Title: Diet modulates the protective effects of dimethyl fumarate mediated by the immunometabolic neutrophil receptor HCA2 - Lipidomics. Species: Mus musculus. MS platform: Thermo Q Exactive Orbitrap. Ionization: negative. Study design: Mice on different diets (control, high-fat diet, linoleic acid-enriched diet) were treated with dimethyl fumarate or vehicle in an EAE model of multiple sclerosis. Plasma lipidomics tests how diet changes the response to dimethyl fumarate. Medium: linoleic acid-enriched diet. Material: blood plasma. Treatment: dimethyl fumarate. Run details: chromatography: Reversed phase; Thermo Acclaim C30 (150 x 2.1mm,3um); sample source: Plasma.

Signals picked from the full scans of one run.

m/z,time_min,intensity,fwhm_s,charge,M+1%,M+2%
802.515,15.92,1.3e5,11,-,-,-
698.632,15.92,1.3e5,11,-,-,-
676.399,15.92,4.8e4,39,-,-,-
877.703,15.96,1.0e6,15,1,55,21
728.644,15.96,5.5e5,12,1,60,-
932.795,15.96,4.6e5,12,1,65,21
880.667,15.96,2.7e5,13,1,47,43
946.694,15.96,2.3e5,17,1,39,20
945.689,15.96,1.7e5,15,-,-,-
848.580,15.96,1.7e5,20,1,47,-
1094.664,15.96,1.4e5,13,-,-,-
790.600,15.96,1.3e5,20,1,44,-
817.679,15.96,1.1e5,15,-,-,-
1013.678,15.96,1.1e5,15,1,72,-
1270.590,15.96,9.2e4,22,1,52,-
907.684,15.96,8.8e4,12,-,-,-
1594.546,15.96,7.8e4,30,-,-,-
1229.641,15.96,7.0e4,23,-,-,-
938.689,15.96,6.5e4,20,-,-,-
669.581,15.96,5.5e4,28,-,-,-
1297.625,15.96,5.2e4,22,1,84,-
2001.296,15.96,5.0e4,15,-,-,-
1542.540,15.96,4.0e4,22,-,-,-
780.593,16.02,9.9e5,15,1,51,-
958.684,16.02,5.7e5,12,1,55,-
1646.354,16.02,5.6e5,13,1,134,70
830.675,16.02,5.5e5,12,-,-,-
868.690,16.02,5.2e5,13,1,56,-
1782.327,16.02,5.0e5,13,1,105,55
1321.589,16.02,4.6e5,20,1,60,28
1714.340,16.02,4.5e5,13,1,111,62
1850.313,16.02,4.0e5,13,1,105,57
991.608,16.02,3.6e5,13,1,43,19
652.590,16.02,3.3e5,15,1,46,-
1918.301,16.02,2.9e5,13,1,127,81
896.677,16.02,2.7e5,17,1,39,-
1986.289,16.02,2.7e5,13,1,84,70
903.637,16.02,2.6e5,17,1,53,47
784.669,16.02,2.3e5,12,-,-,-
1039.612,16.02,2.3e5,20,1,54,43
971.624,16.02,2.2e5,20,1,48,44
1457.565,16.02,2.2e5,22,-,-,-
1127.583,16.02,2.1e5,13,1,51,-
822.686,16.02,2.0e5,11,-,-,-
606.584,16.02,1.9e5,17,1,57,-
1107.599,16.02,1.9e5,17,1,56,41
862.669,16.02,1.9e5,15,1,59,-
1059.596,16.02,1.9e5,15,1,65,-
889.705,16.02,1.8e5,15,-,-,-
1267.618,16.02,1.8e5,20,1,58,-
2054.272,16.02,1.8e5,13,1,121,70
1026.673,16.02,1.8e5,12,-,-,-
692.622,16.02,1.7e5,21,-,-,-
1195.569,16.02,1.6e5,15,1,47,-
1175.585,16.02,1.4e5,17,1,74,40
1064.660,16.02,1.4e5,15,-,-,-
930.654,16.02,1.4e5,17,1,47,-
1525.553,16.02,1.4e5,25,1,69,-
998.643,16.02,1.3e5,17,1,58,-
2122.260,16.02,1.3e5,13,1,108,82
1013.593,16.02,1.3e5,15,1,57,-
1200.635,16.02,1.3e5,20,1,29,-
1263.556,16.02,1.3e5,13,1,65,-
2190.246,16.02,1.1e5,15,1,106,57
957.689,16.02,9.7e4,13,-,-,-
1005.623,16.02,9.2e4,13,1,64,-
1025.678,16.02,9.1e4,17,-,-,-
1222.827,16.02,9.0e4,9,-,-,-
786.600,16.02,9.0e4,9,-,-,-
1093.665,16.02,8.3e4,17,-,-,-
975.637,16.02,7.9e4,15,-,-,-
1149.566,16.02,7.4e4,23,-,-,-
1161.653,16.02,7.3e4,17,1,92,-
1331.543,16.02,7.0e4,15,-,-,-
1043.623,16.02,6.9e4,15,1,63,-
1111.607,16.02,6.6e4,23,-,-,-
1399.532,16.02,6.6e4,15,-,-,-
2258.233,16.02,6.6e4,11,1,117,-
1209.586,16.02,5.9e4,13,-,-,-
1179.598,16.02,5.6e4,20,-,-,-
1864.329,16.02,5.6e4,13,-,-,-
1093.857,16.02,5.5e4,25,-,-,-
2068.280,16.02,5.4e4,12,-,-,-
990.608,16.02,5.4e4,12,-,-,-
1247.583,16.02,5.3e4,15,-,-,-
1133.596,16.02,5.3e4,17,-,-,-
1141.596,16.02,5.1e4,15,-,-,-
2205.253,16.02,4.6e4,15,-,-,-
687.429,16.02,4.1e4,22,-,-,-
1909.277,16.02,3.9e4,12,-,-,-
509.495,16.02,3.8e4,25,-,-,-
1583.505,16.02,3.5e4,25,-,-,-
1185.616,16.08,9.3e5,20,1,64,22
1253.602,16.08,6.7e5,20,1,57,24
1389.577,16.08,3.2e5,22,1,65,29
836.653,16.08,2.0e5,28,1,70,31
1066.626,16.08,1.5e5,20,1,54,-
1134.616,16.08,1.3e5,20,1,54,-
1243.575,16.08,1.2e5,22,1,57,45
1132.644,16.08,1.2e5,20,-,-,-
